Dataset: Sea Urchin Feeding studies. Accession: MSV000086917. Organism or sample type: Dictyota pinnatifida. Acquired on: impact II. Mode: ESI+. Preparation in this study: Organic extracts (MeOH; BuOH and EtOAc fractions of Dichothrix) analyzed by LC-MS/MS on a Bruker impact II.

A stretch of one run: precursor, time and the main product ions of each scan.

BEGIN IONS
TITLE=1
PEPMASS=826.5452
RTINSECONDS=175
173.133 9
225.163 5
267.211 100
285.222 49
327.232 89
END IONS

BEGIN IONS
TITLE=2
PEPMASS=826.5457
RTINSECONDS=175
111.080 3
173.133 10
197.133 5
225.166 5
267.211 100
285.221 46
327.232 72
345.241 24
367.224 8
END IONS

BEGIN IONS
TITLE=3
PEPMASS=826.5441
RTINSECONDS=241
173.132 9
211.148 5
267.211 100
285.221 43
327.231 77
345.241 34
367.226 6
END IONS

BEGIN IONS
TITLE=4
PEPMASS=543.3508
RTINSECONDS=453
127.111 12
161.097 6
215.143 5
301.216 27
341.196 16
359.207 28
365.224 30
366.232 100
377.218 15
543.349 7
END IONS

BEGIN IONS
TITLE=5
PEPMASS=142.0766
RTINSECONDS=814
91.054 6
115.054 100
128.061 59
END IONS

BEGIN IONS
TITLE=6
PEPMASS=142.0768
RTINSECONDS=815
91.054 7
115.054 100
128.062 67
END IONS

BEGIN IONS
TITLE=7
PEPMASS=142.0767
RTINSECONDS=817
91.054 6
115.054 100
128.062 60
END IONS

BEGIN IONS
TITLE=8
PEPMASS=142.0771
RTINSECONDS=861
91.053 6
115.054 100
128.062 54
END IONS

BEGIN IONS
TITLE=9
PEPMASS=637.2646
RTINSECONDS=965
503.244 4
505.259 4
516.214 20
518.229 23
522.226 3
544.210 25
546.225 35
548.206 19
550.220 21
559.233 2
575.229 6
577.243 8
635.249 74
637.264 100
END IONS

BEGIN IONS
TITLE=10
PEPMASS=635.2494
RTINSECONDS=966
283.205 2
503.244 5
505.259 3
516.214 23
518.229 15
520.211 4
544.210 33
546.225 26
548.206 22
550.220 15
557.218 2
575.228 7
577.244 5
635.249 100
END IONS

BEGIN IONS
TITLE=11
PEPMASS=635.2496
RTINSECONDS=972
127.112 1
157.101 1
283.205 1
301.215 2
485.196 1
499.212 1
503.245 5
516.215 21
520.211 3
527.205 1
544.209 31
548.205 20
575.227 8
635.248 100
END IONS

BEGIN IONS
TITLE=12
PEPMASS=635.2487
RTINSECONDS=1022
465.228 7
472.227 2
480.252 5
487.212 5
489.227 6
500.220 32
503.243 15
516.215 3
533.220 3
546.226 22
548.241 35
565.245 26
633.234 55
635.249 100
END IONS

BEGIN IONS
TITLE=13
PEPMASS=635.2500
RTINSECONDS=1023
465.230 10
472.225 3
480.253 6
487.214 5
489.229 7
500.221 34
503.244 19
516.216 3
533.221 3
546.227 18
548.243 42
565.245 35
633.235 46
635.250 100
END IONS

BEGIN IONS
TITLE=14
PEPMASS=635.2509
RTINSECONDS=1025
283.206 4
360.255 4
465.229 19
480.252 11
487.215 5
489.228 7
500.221 31
503.245 20
521.258 5
546.228 16
548.242 36
565.245 64
633.234 43
635.250 100
END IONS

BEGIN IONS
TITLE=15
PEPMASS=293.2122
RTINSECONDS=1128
81.070 7
95.085 10
121.101 6
127.112 5
135.081 15
151.112 22
293.212 100
END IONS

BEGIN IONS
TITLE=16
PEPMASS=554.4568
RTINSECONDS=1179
81.070 3
109.102 7
127.113 3
145.102 9
158.097 18
171.106 13
199.137 6
283.205 6
298.218 71
316.228 92
554.457 100
END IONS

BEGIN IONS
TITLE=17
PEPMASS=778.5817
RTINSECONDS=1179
184.074 4
746.556 100
758.592 31
776.602 56
END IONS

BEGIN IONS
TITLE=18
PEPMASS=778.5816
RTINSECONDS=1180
144.102 4
275.202 8
474.381 10
746.557 100
758.595 32
776.603 58
END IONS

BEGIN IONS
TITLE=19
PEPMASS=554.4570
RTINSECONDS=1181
95.086 4
109.101 25
127.112 5
145.102 8
158.097 18
171.106 12
199.138 6
283.207 20
298.218 80
301.217 14
316.228 100
552.429 10
554.457 99
END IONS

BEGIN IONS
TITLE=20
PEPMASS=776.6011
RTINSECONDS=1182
184.074 8
275.202 5
746.558 91
758.593 58
774.589 30
776.603 100
END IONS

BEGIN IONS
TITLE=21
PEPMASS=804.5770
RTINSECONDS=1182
100.112 3
236.151 9
500.397 30
520.365 5
772.574 6
784.609 13
788.604 5
802.618 29
804.578 100
END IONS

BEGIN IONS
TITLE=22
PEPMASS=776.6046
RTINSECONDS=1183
184.074 5
474.381 6
746.556 27
758.593 57
774.588 15
776.603 100
END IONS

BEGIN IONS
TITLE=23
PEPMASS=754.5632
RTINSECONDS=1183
100.112 3
236.151 8
720.543 7
734.595 32
752.604 40
754.562 100
END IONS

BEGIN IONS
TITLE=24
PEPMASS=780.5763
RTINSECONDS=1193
100.112 3
184.074 11
313.276 7
416.318 3
760.608 16
778.618 31
780.578 100
END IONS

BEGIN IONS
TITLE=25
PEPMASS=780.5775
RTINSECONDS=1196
144.102 5
184.074 18
494.347 5
746.560 5
760.608 22
777.608 14
778.618 43
780.577 100
END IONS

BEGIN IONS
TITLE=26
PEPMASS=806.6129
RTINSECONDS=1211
275.202 6
774.588 100
786.625 13
804.635 28
END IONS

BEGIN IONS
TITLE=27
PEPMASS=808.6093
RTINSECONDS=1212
144.102 3
275.202 3
504.371 2
774.588 37
806.596 13
808.609 100
END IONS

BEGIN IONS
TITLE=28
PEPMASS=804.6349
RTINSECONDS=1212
100.114 4
236.150 5
522.380 6
774.589 100
786.627 34
802.621 14
804.635 61
END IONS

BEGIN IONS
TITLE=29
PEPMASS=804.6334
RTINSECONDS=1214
144.103 7
236.150 10
504.369 6
774.589 100
786.624 44
804.635 100
END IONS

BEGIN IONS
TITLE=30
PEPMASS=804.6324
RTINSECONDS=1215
100.113 7
184.075 11
772.574 12
774.589 80
786.625 43
804.634 100
END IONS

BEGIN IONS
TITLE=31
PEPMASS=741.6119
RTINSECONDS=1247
70.065 3
116.071 24
265.253 4
380.317 64
439.391 9
741.614 100
END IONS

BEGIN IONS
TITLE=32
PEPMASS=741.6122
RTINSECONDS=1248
70.065 5
116.071 29
265.254 4
380.317 60
741.613 100
END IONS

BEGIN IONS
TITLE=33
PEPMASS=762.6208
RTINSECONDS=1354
144.101 4
236.149 15
474.379 12
760.606 32
762.623 100
END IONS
